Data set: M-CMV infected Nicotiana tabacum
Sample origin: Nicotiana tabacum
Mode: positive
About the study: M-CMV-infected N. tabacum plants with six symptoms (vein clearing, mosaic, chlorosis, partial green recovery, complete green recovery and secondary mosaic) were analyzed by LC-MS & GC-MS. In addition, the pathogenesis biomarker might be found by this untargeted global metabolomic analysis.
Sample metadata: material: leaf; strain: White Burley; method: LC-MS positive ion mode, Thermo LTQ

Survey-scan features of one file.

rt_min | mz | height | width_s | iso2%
5.13 | 149.1 | 2.3e4 | 4 | -
5.13 | 577.3 | 2.2e4 | 2 | -
5.13 | 705.5 | 2.1e4 | 3 | -
5.13 | 440.5 | 1.8e4 | 3 | -
5.13 | 855.4 | 1.8e4 | 4 | -
5.13 | 801.7 | 1.6e4 | 2 | -
5.13 | 814.7 | 1.5e4 | 6 | -
5.13 | 672.9 | 1.4e4 | 4 | -
5.13 | 901.8 | 1.3e4 | 9 | -
5.14 | 657.5 | 7.1e4 | 2 | -
5.14 | 330.3 | 6.9e4 | 2 | -
5.14 | 239.2 | 5.5e4 | 3 | -
5.14 | 217.1 | 3.7e4 | 3 | -
5.14 | 794.5 | 3.5e4 | 3 | -
5.14 | 673.6 | 2.9e4 | 2 | -
5.14 | 233.3 | 2.7e4 | 9 | -
5.14 | 484.2 | 1.9e4 | 2 | -
5.14 | 690.4 | 1.4e4 | 5 | -
5.15 | 257.2 | 6.4e4 | 2 | -
5.15 | 269.3 | 2.1e4 | 5 | -
5.15 | 258.2 | 2.1e4 | 3 | -
5.16 | 612.2 | 6.8e4 | 2 | -
5.16 | 617.5 | 4.8e4 | 2 | -
5.16 | 903.9 | 2.9e4 | 10 | -
5.16 | 256.4 | 2.5e4 | 3 | -
5.16 | 691.6 | 2.1e4 | 4 | -
5.16 | 780.6 | 1.8e4 | 4 | -
5.16 | 172.2 | 1.7e4 | 11 | -
5.16 | 722.7 | 1.3e4 | 7 | -
5.16 | 470.4 | 1.3e4 | 4 | -
5.16 | 602.1 | 1.3e4 | 7 | -
5.16 | 547.3 | 1.3e4 | 8 | -
5.16 | 463.5 | 1.3e4 | 7 | -
5.16 | 713.2 | 7.4e4 | 1 | -
5.16 | 880.4 | 6.9e4 | 3 | -
5.16 | 553.5 | 4.5e4 | 3 | -
5.16 | 607.7 | 4.0e4 | 2 | -
5.16 | 853.6 | 2.7e4 | 7 | -
5.16 | 966.9 | 2.2e4 | 3 | -
5.16 | 638.7 | 2.0e4 | 5 | -
5.16 | 703.5 | 2.0e4 | 6 | -
5.16 | 686.1 | 1.8e4 | 3 | -
5.16 | 548.1 | 1.6e4 | 3 | -
5.16 | 513.3 | 1.6e4 | 3 | -
5.16 | 860.6 | 1.4e4 | 4 | -
5.16 | 398.3 | 1.3e4 | 5 | -
5.16 | 885.0 | 1.3e4 | 3 | -
5.16 | 215.2 | 1.3e4 | 11 | -
5.17 | 297.3 | 3.9e4 | 4 | -
5.17 | 877.5 | 1.6e4 | 4 | -
5.17 | 906.1 | 1.4e4 | 11 | -
5.17 | 551.4 | 1.3e4 | 3 | -
5.18 | 367.3 | 3.2e4 | 2 | -
5.18 | 721.8 | 1.8e4 | 9 | -
5.18 | 882.6 | 1.6e4 | 6 | -
5.18 | 635.5 | 1.5e4 | 10 | -
5.19 | 728.7 | 2.6e4 | 3 | -
5.19 | 388.3 | 1.5e4 | 7 | -
5.19 | 670.2 | 1.5e4 | 4 | -
5.19 | 238.2 | 4.8e4 | 3 | -
5.19 | 404.1 | 4.3e4 | 2 | -
5.19 | 229.2 | 2.7e4 | 3 | -
5.19 | 469.5 | 2.1e4 | 2 | -
5.19 | 403.1 | 1.7e4 | 6 | -
5.19 | 719.4 | 1.4e4 | 5 | -
5.20 | 310.2 | 6.6e4 | 2 | -
5.20 | 484.3 | 4.9e4 | 2 | -
5.20 | 295.5 | 4.8e4 | 1 | -
5.20 | 489.3 | 4.4e4 | 3 | -
5.20 | 402.1 | 3.4e4 | 3 | -
5.20 | 315.3 | 2.8e4 | 5 | -
5.20 | 694.3 | 2.6e4 | 4 | -
5.20 | 228.2 | 2.4e4 | 3 | -
5.20 | 468.5 | 2.2e4 | 3 | -
5.20 | 464.3 | 2.0e4 | 5 | -
5.20 | 529.5 | 2.0e4 | 7 | -
5.20 | 515.6 | 1.8e4 | 3 | -
5.20 | 929.8 | 1.5e4 | 8 | -
5.20 | 888.0 | 1.3e4 | 5 | -
5.21 | 375.4 | 6.7e4 | 4 | -
5.21 | 682.2 | 6.3e4 | 3 | -
5.21 | 260.2 | 2.6e4 | 4 | -
5.21 | 265.3 | 2.5e4 | 2 | -
5.21 | 336.4 | 2.3e4 | 6 | -
5.21 | 903.0 | 2.0e4 | 3 | -
5.21 | 141.1 | 2.0e4 | 4 | -
5.21 | 191.1 | 1.9e4 | 12 | -
5.21 | 717.4 | 1.9e4 | 6 | -
5.21 | 510.5 | 1.8e4 | 4 | -
5.21 | 284.2 | 1.8e4 | 4 | -
5.21 | 259.3 | 1.6e4 | 6 | -
5.21 | 270.3 | 1.4e4 | 8 | -
5.21 | 697.8 | 1.4e4 | 3 | -
5.22 | 321.3 | 5.4e4 | 4 | -
5.22 | 731.8 | 4.6e4 | 3 | 22
5.22 | 127.0 | 3.8e4 | 3 | -
5.22 | 725.9 | 3.2e4 | 3 | -
5.22 | 299.3 | 2.8e4 | 2 | -
5.22 | 368.5 | 2.6e4 | 6 | -
5.22 | 693.8 | 2.6e4 | 3 | -
5.22 | 735.9 | 1.8e4 | 5 | -
5.22 | 932.0 | 1.3e4 | 7 | -
5.22 | 904.4 | 3.2e4 | 5 | -
5.22 | 699.2 | 2.8e4 | 3 | -
5.22 | 975.1 | 2.2e4 | 2 | -
5.22 | 675.2 | 2.2e4 | 3 | -
5.22 | 883.7 | 1.9e4 | 15 | -
5.22 | 769.5 | 1.5e4 | 18 | -
5.22 | 983.2 | 1.5e4 | 4 | -
5.22 | 429.3 | 1.5e4 | 3 | -
5.23 | 727.2 | 6.3e4 | 2 | -
5.23 | 374.2 | 4.7e4 | 2 | -
5.23 | 726.5 | 3.5e4 | 2 | -
5.23 | 457.2 | 3.4e4 | 4 | -
5.23 | 729.3 | 3.3e4 | 2 | -
5.23 | 401.4 | 2.4e4 | 5 | -
5.23 | 342.2 | 2.3e4 | 9 | -
5.23 | 773.7 | 1.9e4 | 6 | -
5.23 | 458.3 | 1.8e4 | 3 | -
5.23 | 999.6 | 1.4e4 | 3 | -
5.23 | 665.2 | 1.3e4 | 6 | -
5.24 | 882.1 | 2.5e4 | 12 | -
5.24 | 262.2 | 2.0e4 | 6 | -
5.24 | 376.4 | 7.3e4 | 2 | -
5.24 | 344.4 | 5.8e4 | 3 | -
5.24 | 397.1 | 5.0e4 | 2 | -
5.24 | 906.6 | 3.2e4 | 3 | -
5.24 | 359.3 | 3.1e4 | 3 | -
5.24 | 355.3 | 2.8e4 | 3 | -
5.24 | 905.3 | 2.7e4 | 7 | -
5.24 | 901.9 | 2.3e4 | 5 | -
5.24 | 283.3 | 2.2e4 | 7 | -
5.24 | 485.7 | 2.1e4 | 1 | -
5.24 | 381.3 | 2.0e4 | 5 | -
5.24 | 624.3 | 1.7e4 | 4 | -
5.24 | 589.5 | 1.5e4 | 8 | -
5.24 | 120.2 | 1.3e4 | 2 | -
5.24 | 539.3 | 1.3e4 | 4 | -
5.25 | 330.2 | 5.7e4 | 3 | -
5.25 | 667.6 | 2.3e4 | 2 | -
5.25 | 623.6 | 2.0e4 | 4 | -
5.25 | 644.7 | 1.6e4 | 9 | -
5.26 | 766.5 | 1.6e4 | 2 | -
5.26 | 696.2 | 7.4e4 | 3 | -
5.26 | 729.4 | 4.1e4 | 2 | -
5.27 | 666.4 | 7.4e4 | 2 | -
5.27 | 478.3 | 3.2e4 | 4 | -
5.27 | 306.2 | 2.9e4 | 3 | -
5.27 | 905.6 | 2.6e4 | 7 | -
5.27 | 354.3 | 2.4e4 | 5 | -
5.27 | 307.1 | 2.2e4 | 2 | -
5.27 | 739.1 | 2.2e4 | 2 | -
5.27 | 483.4 | 2.1e4 | 6 | -
5.27 | 765.7 | 1.6e4 | 4 | -
5.27 | 926.1 | 1.6e4 | 6 | -
5.27 | 928.5 | 1.6e4 | 2 | -
5.27 | 627.9 | 1.3e4 | 3 | -
5.28 | 879.7 | 6.0e4 | 9 | -
5.28 | 338.4 | 6.0e4 | 5 | -
5.28 | 723.6 | 5.6e4 | 2 | -
5.28 | 718.0 | 4.7e4 | 2 | -
5.28 | 122.9 | 2.9e4 | 9 | -
5.28 | 383.5 | 2.6e4 | 3 | -
5.28 | 878.1 | 2.0e4 | 6 | -
5.28 | 665.7 | 1.9e4 | 3 | -
5.28 | 382.4 | 1.7e4 | 5 | -
5.28 | 949.4 | 1.6e4 | 2 | -
5.28 | 933.9 | 1.5e4 | 7 | -
5.28 | 698.6 | 1.4e4 | 5 | -
5.28 | 774.9 | 1.4e4 | 12 | -
5.29 | 675.9 | 5.1e4 | 2 | 17
5.29 | 902.4 | 2.3e4 | 11 | -
5.29 | 674.6 | 2.2e4 | 2 | -
5.29 | 429.3 | 2.0e4 | 2 | -
5.29 | 879.0 | 1.9e4 | 2 | -
5.29 | 193.1 | 1.8e4 | 7 | -
5.29 | 492.5 | 1.5e4 | 3 | -
5.29 | 749.7 | 1.4e4 | 3 | -
5.29 | 187.1 | 1.3e4 | 6 | -
5.29 | 389.5 | 4.0e4 | 3 | -
5.29 | 491.5 | 2.2e4 | 3 | -
5.29 | 390.6 | 2.0e4 | 3 | -
5.29 | 485.4 | 1.7e4 | 2 | -
5.29 | 862.0 | 1.7e4 | 8 | -
5.29 | 907.0 | 1.6e4 | 4 | -
5.29 | 610.2 | 1.4e4 | 10 | -
5.30 | 642.7 | 3.1e4 | 2 | -
5.30 | 768.4 | 2.4e4 | 12 | -
5.30 | 920.9 | 2.3e4 | 3 | -
5.30 | 931.7 | 2.0e4 | 4 | -
5.30 | 925.4 | 1.7e4 | 3 | -
5.30 | 256.3 | 1.5e4 | 6 | -
5.30 | 641.6 | 1.4e4 | 8 | -
5.31 | 388.3 | 1.3e4 | 3 | -
5.31 | 327.4 | 6.8e4 | 3 | -
5.31 | 277.3 | 3.7e4 | 2 | -
5.31 | 618.3 | 3.4e4 | 4 | -
5.31 | 743.5 | 2.7e4 | 2 | -
5.31 | 255.3 | 2.7e4 | 2 | -
5.31 | 326.5 | 2.1e4 | 4 | -
5.31 | 855.2 | 1.8e4 | 12 | -
5.31 | 441.3 | 1.5e4 | 3 | -
5.32 | 571.9 | 4.5e4 | 2 | -
5.32 | 311.4 | 3.4e4 | 3 | -
5.32 | 601.5 | 3.1e4 | 2 | -
5.32 | 122.4 | 2.4e4 | 4 | -
5.32 | 118.8 | 1.6e4 | 9 | -
5.32 | 638.5 | 1.4e4 | 7 | -
5.32 | 607.2 | 1.4e4 | 2 | -
5.32 | 745.6 | 1.3e4 | 10 | -
5.32 | 685.6 | 1.3e4 | 15 | -
5.33 | 293.4 | 7.4e4 | 3 | -
5.33 | 577.2 | 5.5e4 | 2 | -
5.33 | 571.2 | 5.4e4 | 3 | -
5.33 | 292.5 | 3.4e4 | 2 | -
5.33 | 149.0 | 1.8e4 | 4 | -
5.33 | 406.6 | 1.7e4 | 3 | -
5.33 | 405.4 | 1.4e4 | 6 | -
5.33 | 854.1 | 3.3e4 | 13 | -
5.33 | 929.4 | 1.8e4 | 7 | -
5.33 | 478.2 | 1.6e4 | 2 | -
5.33 | 911.7 | 1.4e4 | 7 | -
5.33 | 852.0 | 1.4e4 | 9 | -
5.33 | 483.7 | 1.3e4 | 3 | -
5.34 | 570.2 | 2.0e4 | 4 | -
5.34 | 675.0 | 1.5e4 | 3 | -
5.34 | 856.7 | 1.4e4 | 3 | -
5.34 | 536.3 | 1.3e4 | 6 | -
5.34 | 902.6 | 1.3e4 | 4 | -
5.35 | 555.7 | 2.8e4 | 2 | -
5.35 | 359.7 | 1.6e4 | 3 | -
5.35 | 625.9 | 1.3e4 | 5 | -
5.36 | 421.5 | 4.8e4 | 2 | -
5.36 | 160.4 | 3.1e4 | 4 | -
5.36 | 925.5 | 2.0e4 | 3 | -
5.36 | 975.7 | 1.5e4 | 4 | -
5.36 | 367.5 | 1.4e4 | 4 | -
5.36 | 349.4 | 1.4e4 | 6 | -
5.36 | 244.2 | 2.3e4 | 4 | -
5.36 | 275.4 | 1.5e4 | 3 | -
5.37 | 551.8 | 2.7e4 | 2 | -
5.37 | 689.8 | 2.4e4 | 3 | -
5.37 | 789.8 | 2.3e4 | 6 | -
5.37 | 362.4 | 2.1e4 | 4 | -
5.37 | 879.0 | 1.5e4 | 3 | -
5.37 | 812.1 | 1.3e4 | 5 | -
5.38 | 550.9 | 3.8e4 | 3 | -
5.38 | 835.7 | 2.2e4 | 4 | -
5.38 | 924.0 | 1.6e4 | 6 | -
5.39 | 264.2 | 1.3e4 | 5 | -
5.39 | 999.6 | 1.3e4 | 2 | -
5.39 | 767.3 | 4.9e4 | 3 | -
5.39 | 491.5 | 3.4e4 | 2 | -
5.39 | 369.4 | 3.0e4 | 2 | -
5.39 | 486.2 | 3.0e4 | 2 | -
5.39 | 390.5 | 2.2e4 | 4 | -
5.39 | 387.2 | 2.1e4 | 3 | -
5.39 | 828.7 | 1.6e4 | 4 | -
5.39 | 275.3 | 1.4e4 | 4 | -
5.40 | 511.5 | 5.3e4 | 2 | -
5.40 | 392.3 | 1.6e4 | 9 | -
5.40 | 118.2 | 1.6e4 | 5 | -
5.41 | 904.1 | 7.1e4 | 3 | -
5.41 | 637.6 | 6.8e4 | 3 | -
5.41 | 397.2 | 6.7e4 | 2 | -
5.41 | 633.6 | 6.2e4 | 3 | -
5.41 | 506.2 | 3.9e4 | 2 | -
5.41 | 403.2 | 3.5e4 | 2 | -
5.41 | 206.2 | 3.4e4 | 2 | -
5.41 | 882.5 | 3.3e4 | 6 | -
5.41 | 771.7 | 3.2e4 | 4 | -
5.41 | 878.1 | 3.2e4 | 12 | -
5.41 | 853.9 | 3.2e4 | 6 | -
5.41 | 231.3 | 3.2e4 | 3 | -
5.41 | 967.8 | 3.2e4 | 5 | -
5.41 | 766.3 | 3.1e4 | 12 | -
5.41 | 582.9 | 2.7e4 | 2 | -
5.41 | 179.2 | 2.6e4 | 2 | -
5.41 | 723.7 | 2.5e4 | 2 | -
5.41 | 903.3 | 2.2e4 | 9 | -
5.41 | 294.5 | 2.2e4 | 3 | -
5.41 | 853.2 | 2.2e4 | 2 | -
5.41 | 902.2 | 2.0e4 | 4 | -
5.41 | 591.1 | 2.0e4 | 5 | -
5.41 | 233.3 | 1.8e4 | 2 | -
5.41 | 639.8 | 1.8e4 | 5 | -
5.41 | 598.9 | 1.7e4 | 8 | -
5.41 | 579.4 | 1.7e4 | 2 | -
5.41 | 407.4 | 1.5e4 | 8 | -
5.41 | 958.4 | 1.4e4 | 4 | -
5.41 | 960.4 | 5.8e4 | 3 | -
5.41 | 717.7 | 4.3e4 | 1 | -
5.41 | 854.5 | 3.1e4 | 5 | -
5.41 | 930.4 | 1.9e4 | 3 | -
5.41 | 409.4 | 1.6e4 | 4 | -
5.41 | 541.5 | 1.6e4 | 3 | -
5.41 | 721.0 | 1.6e4 | 4 | -
5.41 | 928.9 | 1.4e4 | 4 | -
5.41 | 358.4 | 1.4e4 | 6 | -
5.41 | 587.2 | 1.3e4 | 5 | -
5.42 | 632.5 | 7.1e4 | 6 | -
5.42 | 931.6 | 3.3e4 | 3 | -
5.42 | 975.2 | 1.6e4 | 3 | -
5.42 | 215.2 | 1.5e4 | 3 | -
5.43 | 479.4 | 3.8e4 | 3 | -
5.43 | 518.5 | 3.6e4 | 2 | -
5.43 | 595.2 | 2.6e4 | 3 | -
5.43 | 638.7 | 2.6e4 | 5 | -
5.43 | 609.6 | 1.7e4 | 3 | -
5.43 | 616.2 | 1.6e4 | 3 | -
5.43 | 540.5 | 2.4e4 | 2 | -
5.43 | 664.5 | 2.1e4 | 4 | -
5.43 | 772.7 | 1.5e4 | 6 | -
5.44 | 300.3 | 6.2e4 | 3 | -
5.44 | 860.7 | 2.9e4 | 5 | -
5.44 | 960.7 | 2.5e4 | 3 | -
5.44 | 488.5 | 1.7e4 | 2 | -
5.45 | 605.3 | 4.2e4 | 3 | -
5.45 | 819.8 | 2.9e4 | 3 | -
5.45 | 390.2 | 2.4e4 | 2 | -
5.45 | 690.4 | 1.8e4 | 4 | -
5.45 | 843.6 | 1.7e4 | 3 | -
5.45 | 668.8 | 1.6e4 | 1 | -
5.45 | 313.6 | 6.9e4 | 2 | -
5.45 | 297.3 | 5.0e4 | 5 | -
5.45 | 319.3 | 3.5e4 | 6 | -
5.45 | 298.4 | 2.9e4 | 4 | -
5.45 | 395.5 | 2.6e4 | 4 | -
5.45 | 348.3 | 2.2e4 | 4 | -
5.45 | 959.9 | 2.2e4 | 3 | -
5.45 | 353.4 | 2.1e4 | 4 | -
5.45 | 833.9 | 2.0e4 | 8 | -
5.45 | 851.7 | 1.8e4 | 6 | -
5.45 | 558.2 | 1.7e4 | 4 | -
5.45 | 837.8 | 1.7e4 | 15 | -
5.45 | 926.8 | 1.6e4 | 2 | -
5.45 | 818.8 | 1.6e4 | 3 | -
5.45 | 258.3 | 1.6e4 | 7 | -
5.45 | 356.3 | 1.3e4 | 4 | -
5.46 | 695.8 | 4.0e4 | 2 | -
5.46 | 269.3 | 3.6e4 | 2 | -
5.46 | 270.3 | 2.5e4 | 2 | -
5.46 | 804.1 | 1.7e4 | 6 | -
5.46 | 722.8 | 1.5e4 | 3 | -
5.46 | 257.4 | 1.4e4 | 5 | -
5.46 | 760.5 | 1.3e4 | 4 | -
5.47 | 696.4 | 5.7e4 | 1 | -
5.47 | 863.8 | 4.5e4 | 3 | -
5.47 | 367.3 | 2.9e4 | 3 | -
5.47 | 901.4 | 2.0e4 | 9 | -
5.47 | 858.4 | 1.6e4 | 3 | -
5.47 | 775.8 | 1.5e4 | 6 | -
5.47 | 769.7 | 1.4e4 | 8 | -
5.47 | 923.8 | 1.4e4 | 8 | -
5.47 | 995.6 | 1.3e4 | 11 | -
5.48 | 322.3 | 4.7e4 | 2 | -
5.48 | 973.8 | 1.7e4 | 3 | -
5.48 | 118.2 | 1.5e4 | 6 | -
5.48 | 349.4 | 1.4e4 | 3 | -
5.48 | 591.6 | 1.4e4 | 4 | -
5.48 | 321.4 | 5.9e4 | 5 | -
5.48 | 629.9 | 3.7e4 | 3 | -
5.48 | 320.2 | 2.6e4 | 6 | -
5.48 | 231.3 | 2.1e4 | 3 | -
5.48 | 179.3 | 2.0e4 | 3 | -
5.48 | 625.0 | 1.8e4 | 3 | -
5.48 | 897.5 | 1.4e4 | 5 | -
5.49 | 628.8 | 4.6e4 | 3 | -
5.49 | 314.3 | 3.4e4 | 5 | -
5.49 | 627.3 | 2.8e4 | 2 | -
5.49 | 233.3 | 2.4e4 | 3 | -
5.49 | 615.4 | 1.9e4 | 4 | -
5.49 | 647.5 | 1.4e4 | 4 | -
5.50 | 862.8 | 2.9e4 | 12 | -
5.50 | 903.6 | 2.8e4 | 6 | -
5.50 | 779.7 | 1.6e4 | 3 | -
5.50 | 917.5 | 1.5e4 | 4 | -
5.50 | 614.9 | 1.3e4 | 3 | -
5.50 | 232.2 | 1.3e4 | 14 | -
5.50 | 619.5 | 4.1e4 | 3 | -
5.50 | 845.8 | 3.5e4 | 4 | -
5.50 | 819.7 | 3.2e4 | 3 | -
5.50 | 853.7 | 3.0e4 | 8 | -
5.50 | 854.7 | 2.9e4 | 4 | -
5.50 | 610.3 | 2.4e4 | 3 | -
5.50 | 877.7 | 2.4e4 | 4 | -
5.50 | 618.6 | 2.3e4 | 4 | -
5.50 | 315.5 | 2.1e4 | 6 | -
5.50 | 255.3 | 2.1e4 | 3 | -
5.50 | 327.4 | 2.0e4 | 6 | -
5.50 | 617.6 | 2.0e4 | 6 | -
5.50 | 612.4 | 1.9e4 | 11 | -
5.50 | 631.8 | 1.7e4 | 3 | -
5.50 | 390.5 | 1.4e4 | 6 | -
5.50 | 914.5 | 1.4e4 | 3 | -
5.50 | 821.8 | 1.3e4 | 17 | -
5.50 | 709.8 | 1.3e4 | 4 | -
5.51 | 542.5 | 6.8e4 | 1 | -
5.51 | 793.8 | 6.1e4 | 5 | -
5.51 | 745.7 | 3.4e4 | 3 | -
